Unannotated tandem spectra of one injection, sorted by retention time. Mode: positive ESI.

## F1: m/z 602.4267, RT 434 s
133.0863 18
177.1109 9
188.1004 5
261.1084 14
365.1346 100
366.1361 21

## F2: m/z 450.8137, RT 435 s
133.0899 87
149.1351 66
177.1140 88
195.0840 33
239.0715 57
239.1042 90
240.1034 54
241.2156 71
261.1173 36
283.0963 100
284.0985 41
284.1788 48
375.1943 41
437.2299 45

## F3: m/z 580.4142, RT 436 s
89.0589 33
133.0854 100
177.1124 56
178.1187 17
183.2080 17
210.1174 11
221.1368 14
239.1485 15
267.1529 12
283.1775 18
301.1397 27
337.0983 16
365.1371 11
572.3968 12

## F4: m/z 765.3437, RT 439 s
365.1341 100
366.1405 13
423.1961 31
424.2003 11

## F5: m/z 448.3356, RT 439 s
89.0589 19
105.0336 15
109.0998 9
133.0849 54
149.0587 100
150.0656 13
163.0730 8
175.0886 7
177.1110 43
183.2152 7
189.1615 9
193.0826 9
333.1924 7
433.1956 9

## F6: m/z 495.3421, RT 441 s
89.0604 27
117.0927 16
133.0855 100
144.0770 14
177.1111 60
183.2094 15
188.1046 22
221.1361 21
241.2149 32
265.1607 14
283.1698 34
289.1645 13
315.2899 12
333.1877 18

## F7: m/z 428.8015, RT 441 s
89.0607 28
96.0882 21
133.0872 100
134.0901 24
149.0580 30
163.0725 18
177.1094 60
203.1067 41
295.2384 30
309.2778 27
324.3178 32
337.1711 19
393.3516 49
394.3525 20

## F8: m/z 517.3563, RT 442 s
89.0611 18
133.0859 100
144.0775 9
166.0920 20
177.1130 46
183.2135 13
221.1376 15
239.1475 9
265.1599 10
283.1729 10
327.2031 9
377.2153 10
515.1707 32
515.3684 53

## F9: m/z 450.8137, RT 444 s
89.0605 33
102.0671 14
133.0867 100
144.0773 10
175.0967 12
177.1113 53
221.1338 20
241.2132 10
283.1742 18
289.1603 13
334.1994 12
377.2150 12
416.1943 10
419.2230 12

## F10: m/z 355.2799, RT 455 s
119.0010 7
121.0960 8
140.0693 11
145.1018 6
147.1159 7
150.0603 8
163.0737 6
177.1116 8
178.9984 6
219.0740 7
223.1032 10
250.1551 7
319.2075 7
355.2805 100

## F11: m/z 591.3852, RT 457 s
89.0581 2
149.0609 2
161.0938 2
164.9171 2
173.1387 2
180.1806 2
293.2041 2
337.1060 3
351.1385 2
547.3487 3
548.3679 2
588.4204 3
589.3972 16
591.3845 100

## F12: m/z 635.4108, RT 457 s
147.1144 3
184.0734 4
227.1013 2
233.0734 4
319.2186 3
337.1041 17
338.1058 3
365.1322 3
582.3200 2
591.3675 4
632.4191 9
633.3422 2
633.4142 35
635.4103 100

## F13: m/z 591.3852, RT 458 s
123.0840 2
149.0611 2
163.0753 2
193.1621 2
247.1340 2
251.0789 2
277.1292 3
296.8666 2
355.3104 2
394.3636 2
531.3840 2
547.3491 4
589.3958 23
591.3870 100

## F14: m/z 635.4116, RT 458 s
184.0742 8
233.0665 3
266.1426 3
279.1004 3
296.1931 3
337.1030 27
341.2638 4
398.1938 4
451.3657 3
591.3760 7
631.4161 4
632.4172 11
633.4193 45
635.4117 100

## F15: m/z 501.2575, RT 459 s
149.0588 6
215.0433 42
289.0806 6
343.1275 10
345.1417 14
371.1206 28
372.1244 6
389.1279 10
399.1876 13
401.2030 9
427.1824 15
445.1938 25
446.1989 9
501.2567 100

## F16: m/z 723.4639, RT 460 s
91.0509 2
145.0848 2
149.0599 4
177.1077 2
189.0446 2
189.2283 2
251.1738 2
355.2778 4
356.2894 2
401.1427 2
663.4675 2
664.4534 2
721.4998 19
723.4618 100

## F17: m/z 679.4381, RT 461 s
337.1028 39
338.1060 12
365.1343 100
366.1386 26
677.4734 14
679.4365 76

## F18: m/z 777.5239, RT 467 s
355.2803 87
356.2847 18
389.1681 4
445.2302 100
446.2332 23
447.2341 4

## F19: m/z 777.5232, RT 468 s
355.2800 75
356.2847 17
445.2312 100
446.2329 20

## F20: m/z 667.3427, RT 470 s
325.1974 77
326.2019 8
355.2806 43
365.1333 100
366.1397 20
367.1407 5
663.4628 21
664.4666 56
665.4690 27

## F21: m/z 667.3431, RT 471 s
325.1981 59
326.2000 10
355.2810 38
356.2847 6
365.1349 100
366.1391 25
367.1410 4
663.4619 10
664.4669 33
665.4644 10

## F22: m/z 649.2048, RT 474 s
149.0588 16
337.1032 100
338.1073 13
527.1672 14
647.4102 8
649.2016 27

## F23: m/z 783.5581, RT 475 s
355.2800 100
356.2832 29
451.2652 42
452.2642 8

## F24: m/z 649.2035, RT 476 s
149.0608 16
150.0627 4
337.1030 100
338.1067 16
365.1359 6
527.1675 6
649.2029 94

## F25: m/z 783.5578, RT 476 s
355.2805 100
356.2836 20
451.2655 25
452.2697 10

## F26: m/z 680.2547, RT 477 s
337.1029 42
338.1061 9
365.1344 100
366.1382 15
677.4791 31
678.4775 15

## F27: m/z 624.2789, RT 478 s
105.0336 5
149.0586 15
163.0746 34
311.2545 18
325.1964 16
337.1035 100
338.1077 15

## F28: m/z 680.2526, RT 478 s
337.1031 38
338.1040 9
365.1346 100
366.1354 21
677.4794 30
678.4786 10

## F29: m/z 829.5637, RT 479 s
355.2803 100
356.2832 27
357.2828 5
497.2705 11

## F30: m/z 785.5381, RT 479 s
355.2776 10
445.2281 6
497.2702 100
498.2762 30
499.2708 7

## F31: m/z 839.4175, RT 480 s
249.8974 4
337.1049 5
365.1340 16
413.3363 4
438.0226 4
451.2796 4
497.2710 100
498.2759 15
499.2661 9
819.5613 6

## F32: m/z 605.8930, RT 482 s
105.0375 15
133.0835 10
163.0737 74
221.1354 12
258.0846 9
337.0987 8
365.1354 100
366.1404 20
395.3667 30
415.2398 16
427.3523 9
455.1696 8
597.3800 19
603.4076 16

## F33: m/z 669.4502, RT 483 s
133.0886 17
177.1078 9
325.1994 55
326.1984 12
329.3021 11
337.0989 10
353.0746 13
355.2822 56
356.2893 10
365.1330 100
366.1345 19
459.2740 12
655.4927 23
663.4177 16

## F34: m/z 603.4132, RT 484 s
133.0843 30
163.0753 36
177.1103 13
221.1189 17
261.1087 28
305.1662 14
337.1089 39
365.1345 100
366.1390 25
375.2247 13
597.3764 22
600.3922 22
601.4037 85
603.4193 27

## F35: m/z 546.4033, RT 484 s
125.0731 3
125.0975 3
131.0829 4
145.1002 3
163.1111 3
229.1812 3
249.1636 3
337.1045 35
338.1066 11
339.1070 3
365.1506 3
386.3101 3
413.2722 6
546.4044 100

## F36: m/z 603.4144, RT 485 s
125.0001 16
133.0855 29
163.0734 15
178.1147 10
221.1419 12
257.0717 10
261.1063 19
311.2486 13
337.1009 18
365.1318 100
366.1384 18
367.1460 17
433.1881 18
601.4110 33

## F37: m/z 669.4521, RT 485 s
133.0847 36
177.1112 19
221.1416 12
325.1961 65
326.2058 17
337.1041 14
355.2803 58
356.2936 15
365.1339 100
366.1380 32
459.2788 13
655.4969 27
661.4469 12
663.4073 14

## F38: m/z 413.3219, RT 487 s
107.0872 4
133.1036 4
135.1163 4
147.1182 6
149.0573 5
163.1513 4
177.1254 5
200.1599 4
213.1701 5
215.1586 4
235.2524 4
398.2138 5
411.3551 18
413.3246 100

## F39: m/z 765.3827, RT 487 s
337.1045 20
451.2661 100
452.2701 20

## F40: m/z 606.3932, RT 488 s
89.0621 18
163.0748 33
169.0268 15
177.1102 17
213.0495 27
245.1371 16
271.1674 16
311.2543 16
337.0989 26
337.1231 17
365.1352 100
395.3620 43
499.1973 14
603.4111 16

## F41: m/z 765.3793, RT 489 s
337.1040 25
338.1026 5
451.2658 100
452.2672 18
453.2718 5

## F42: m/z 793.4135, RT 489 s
337.1062 6
365.1357 39
366.1368 10
451.2645 100
452.2693 20
479.2521 6
775.5378 5

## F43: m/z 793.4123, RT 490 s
133.0860 5
147.0418 5
365.1344 60
366.1359 12
451.2642 100
452.2692 25
477.2362 6
775.5329 5
776.5405 5
791.4426 5

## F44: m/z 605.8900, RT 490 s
117.0916 35
166.1218 13
175.1355 20
177.1169 25
215.0313 11
233.1774 18
267.1562 17
337.1039 18
338.1175 13
365.1361 100
366.1378 26
389.1601 16
597.3679 19
603.4302 29

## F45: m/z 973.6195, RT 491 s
49.9250 10
211.1331 8
221.1379 9
365.1343 18
395.2276 8
443.0999 7
499.3528 12
591.3527 8
661.3046 8
854.9080 7
952.6251 19
953.6279 9
971.6562 10
973.6172 100

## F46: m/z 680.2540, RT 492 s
337.1025 44
338.1048 11
365.1349 100
366.1371 24
677.4796 5

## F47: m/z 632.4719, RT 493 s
121.0666 44
133.0893 88
271.1526 69
289.2538 77
301.0982 53
321.2008 43
337.1073 96
351.1560 44
489.3350 76
577.3893 56
621.4100 57
629.3942 79
630.4119 100
630.8740 56

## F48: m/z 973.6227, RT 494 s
86.0347 10
109.0637 12
335.1759 8
365.1417 13
366.1366 8
366.7214 9
619.6774 10
619.8557 8
723.4469 7
789.6584 8
952.6655 18
954.6376 11
971.6194 10
973.6160 100

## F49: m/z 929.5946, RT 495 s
294.2069 7
309.1883 8
337.1037 90
338.1050 10
339.2894 8
411.3573 9
412.3623 10
504.7548 7
908.6192 17
909.6164 15
910.6177 10
925.7095 7
927.4534 19
929.5944 100

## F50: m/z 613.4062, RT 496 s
175.1325 6
181.0881 6
184.0730 8
189.1212 5
325.1975 6
333.2213 6
337.1100 8
365.1281 7
373.2454 8
389.2461 6
411.3585 11
563.3627 6
609.8953 6
613.4072 100

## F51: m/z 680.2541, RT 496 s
337.1030 42
338.1074 6
365.1345 100
366.1371 23
367.1391 5

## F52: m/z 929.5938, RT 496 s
141.1603 10
159.1110 7
209.1386 7
216.9172 7
337.1026 61
338.1079 8
411.3559 7
499.3693 10
587.2985 10
613.4183 8
908.6103 20
909.6191 9
927.4622 7
929.5927 100

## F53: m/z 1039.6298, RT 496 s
175.0731 5
411.3606 14
412.3670 7
472.2666 5
495.2562 5
495.3774 6
502.3969 7
534.2495 6
535.3564 6
545.0687 6
591.2957 5
603.5491 10
743.4451 6
1039.6320 100

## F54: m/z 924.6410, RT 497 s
229.2199 4
273.2421 5
337.1033 6
907.6134 20
908.6136 9
922.0089 100
923.0106 21

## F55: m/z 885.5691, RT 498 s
87.0459 5
235.1153 5
293.2069 6
383.2134 6
435.2204 6
451.4166 6
571.2842 5
611.9834 5
681.3767 5
819.5021 7
864.5834 7
865.5886 7
882.5670 5
885.5665 100

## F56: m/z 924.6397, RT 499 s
273.2393 4
337.1036 5
907.6102 23
908.6191 14
909.6205 8
922.0082 100
923.0113 29

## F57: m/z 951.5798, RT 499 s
142.1691 5
313.0763 5
426.8264 8
437.2177 4
483.3826 4
495.2519 5
509.2921 5
511.5200 6
529.3027 5
563.3443 4
591.3428 5
748.9745 5
749.4533 4
951.5757 100

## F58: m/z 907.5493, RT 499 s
133.0845 17
159.0798 6
245.1512 8
297.1604 6
337.1207 6
365.1306 15
370.2159 6
381.8649 7
399.2227 7
438.7242 10
447.9043 7
591.3259 10
722.4166 6
907.5510 100

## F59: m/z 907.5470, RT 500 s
115.0748 5
127.0382 5
149.0609 5
187.0368 6
189.1206 4
191.1060 6
241.1163 5
309.1797 4
319.2217 4
334.2257 4
491.2491 4
592.3091 5
651.3622 6
907.5501 100

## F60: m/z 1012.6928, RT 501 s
273.2451 10
405.2883 10
423.2280 8
499.3756 9
501.3877 12
504.2988 11
547.3428 9
610.3020 9
717.2329 8
951.5746 9
995.6537 100
996.6749 39
997.6804 16
1009.5670 10

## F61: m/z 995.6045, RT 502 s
155.0664 3
178.1237 4
236.1505 4
331.1185 4
337.0997 4
435.4854 4
499.3753 7
503.5576 4
544.4722 4
627.3088 5
992.6106 5
992.6774 6
993.6123 5
995.5945 100

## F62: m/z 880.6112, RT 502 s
141.1659 8
273.2386 7
337.1003 7
365.1340 9
504.2843 6
521.3530 6
535.3277 6
547.2700 7
581.8019 6
863.5859 100
864.5941 20
865.5962 8
877.5361 9
878.5413 6

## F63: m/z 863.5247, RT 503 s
224.0657 4
311.2833 4
315.0956 3
365.1402 4
366.1402 3
391.1454 4
551.3021 7
551.3455 5
602.7704 3
682.6218 4
859.5338 6
860.5590 3
861.5607 5
863.5236 100

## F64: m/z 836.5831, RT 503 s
133.0834 16
229.2101 23
273.2452 12
365.1359 41
459.2792 14
495.2557 50
496.2555 14
497.2717 37
503.2946 19
527.2768 13
819.5548 100
820.5669 42
821.5776 13
834.5367 14

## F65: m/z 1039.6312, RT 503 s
175.0898 7
231.1581 7
233.0902 6
337.1049 8
397.8282 6
422.2303 7
492.7524 6
545.4111 8
593.4042 6
662.3253 7
886.5460 6
985.4158 6
1032.1816 6
1039.6312 100

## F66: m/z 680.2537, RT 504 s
337.1037 56
338.1061 9
365.1344 100
366.1379 24
367.1428 4
677.2382 9

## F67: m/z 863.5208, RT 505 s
109.1002 3
133.0865 3
141.1682 3
149.0579 5
187.0369 3
209.1524 3
257.1895 3
355.0687 3
412.3580 3
414.4137 3
523.2745 3
535.2349 3
549.2584 4
863.5259 100

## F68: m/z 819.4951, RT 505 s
104.0777 5
133.0874 9
134.0663 5
149.0587 6
207.1049 9
221.1345 7
296.1807 7
337.1009 7
365.1339 12
459.2695 6
509.2773 6
615.4175 6
784.1918 6
819.4994 100

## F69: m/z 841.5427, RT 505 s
184.0741 4
365.1318 11
368.1200 4
433.1740 4
445.3124 5
474.2214 4
495.2551 6
496.2528 6
533.5991 4
782.5462 4
820.5743 5
827.5460 4
838.6570 4
841.5417 100

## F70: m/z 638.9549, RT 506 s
117.0979 7
173.1142 5
175.1317 12
233.1730 10
323.1440 6
325.1977 100
326.2018 11
337.1041 81
338.1121 14
365.1232 5
395.3667 13
407.3058 6
637.3191 11
637.4331 10

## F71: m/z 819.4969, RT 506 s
89.0585 5
133.0837 5
149.0603 5
158.9599 5
227.1310 5
291.2291 5
309.2438 4
314.7752 5
365.1347 6
372.1032 4
477.3442 7
507.3349 4
817.5670 8
819.4958 100

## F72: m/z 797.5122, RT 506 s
89.0602 12
133.0889 8
149.0587 7
184.0779 9
209.1231 6
278.2157 7
337.1087 24
445.3140 6
483.3778 12
495.2584 13
615.4206 7
777.5281 10
793.5479 6
797.5145 100

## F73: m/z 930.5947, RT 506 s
217.1512 9
236.1142 9
337.1035 13
369.1032 9
477.0091 12
615.4202 14
669.9742 9
767.9982 9
909.6092 13
911.6234 9
927.4521 11
927.5900 9
928.4897 12
930.5981 100

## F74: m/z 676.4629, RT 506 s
163.0787 5
337.1034 51
338.1035 6
365.1346 100
366.1373 12
512.4278 10
514.4083 19
515.4119 6

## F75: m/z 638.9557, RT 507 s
117.0909 23
159.1355 6
175.1311 42
233.1731 15
244.1545 8
325.1999 100
326.2004 22
331.2254 8
337.1031 89
338.1053 11
389.2462 7
395.3667 7
407.2943 9
503.3209 6

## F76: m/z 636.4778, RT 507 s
117.0931 40
175.1330 29
215.1236 11
215.1450 12
233.1703 18
325.1979 80
337.1026 100
338.1088 12
367.2704 16
447.2845 17
621.4112 10
633.3635 10
633.4432 11
634.4781 10

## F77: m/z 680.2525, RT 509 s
337.1028 48
338.1086 6
365.1352 100
366.1376 23
367.1402 4
677.2284 6

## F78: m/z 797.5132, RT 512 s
337.1037 21
338.1069 5
481.2752 100
482.2790 32
483.3832 5
601.3140 8
795.5337 5
797.5139 56

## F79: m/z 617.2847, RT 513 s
125.0946 6
127.1449 6
133.1018 6
135.0770 6
213.0510 7
234.0832 6
337.1068 11
409.3695 6
411.3652 8
440.1792 6
543.2049 9
561.2179 7
615.4170 47
617.2824 100

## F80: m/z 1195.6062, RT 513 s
601.3052 23
602.3201 4
603.3108 5
617.2849 100
618.2894 39
619.2947 12
620.2926 5

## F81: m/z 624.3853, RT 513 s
180.9897 45
198.9944 10
235.0002 22
237.0480 15
262.9947 100
275.0639 10
293.1137 10
319.0591 17
375.1226 10
411.3587 17
449.1913 11
450.1997 15
481.2444 11
621.4047 13

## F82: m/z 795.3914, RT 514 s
337.1054 37
338.1066 8
481.2745 100
482.2785 30
483.2803 5
483.3794 16
601.3113 4
775.5389 6

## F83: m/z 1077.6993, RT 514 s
499.3730 19
500.3726 5
601.3072 100
602.3098 33
603.3151 6
1075.6715 4

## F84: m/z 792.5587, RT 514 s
185.1893 5
293.2115 5
337.1020 35
338.1030 6
481.2751 100
482.2852 11
775.5324 21
776.5247 5

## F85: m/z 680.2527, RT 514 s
337.1026 55
338.1046 13
365.1346 100
366.1381 28
367.1375 6

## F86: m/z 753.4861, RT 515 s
89.0604 11
102.0655 8
121.0852 8
147.1693 8
239.1449 11
323.0792 13
337.1038 21
357.2749 9
371.2156 8
437.2589 8
601.3142 11
614.4020 9
751.5524 8
753.4853 100

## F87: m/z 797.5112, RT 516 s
175.1301 5
184.0714 6
323.0862 5
337.1023 49
338.1050 11
401.2901 10
479.2578 12
480.2628 8
480.3004 5
481.2758 82
482.2782 22
483.3796 42
507.2985 7
797.5156 100

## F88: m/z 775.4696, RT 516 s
87.0487 4
95.0868 5
133.0839 6
150.1028 5
163.0790 7
177.1129 5
184.0714 7
249.1468 5
337.0919 5
365.1349 11
435.2100 8
448.7778 4
601.3167 4
775.4695 100

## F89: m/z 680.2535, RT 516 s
337.1043 47
338.1081 9
365.1349 100
366.1385 27

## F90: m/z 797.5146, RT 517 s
133.0883 4
261.2204 4
337.1038 26
338.1104 5
395.3300 4
419.2169 6
479.2619 5
481.2757 35
482.2855 8
483.3807 43
484.3846 18
620.5955 5
795.5344 5
797.5148 100

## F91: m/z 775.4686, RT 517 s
133.0842 8
149.0588 6
163.1131 5
184.0744 13
292.2244 5
337.1043 5
365.1328 9
395.7068 5
398.3886 6
435.2135 11
436.2046 5
712.4822 5
773.4798 5
775.4742 100

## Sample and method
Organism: Homo sapiens
Instrument: maXis
Study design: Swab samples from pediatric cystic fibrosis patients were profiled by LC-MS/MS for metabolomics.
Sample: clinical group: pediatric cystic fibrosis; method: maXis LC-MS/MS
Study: Pediatric CF samples
MassIVE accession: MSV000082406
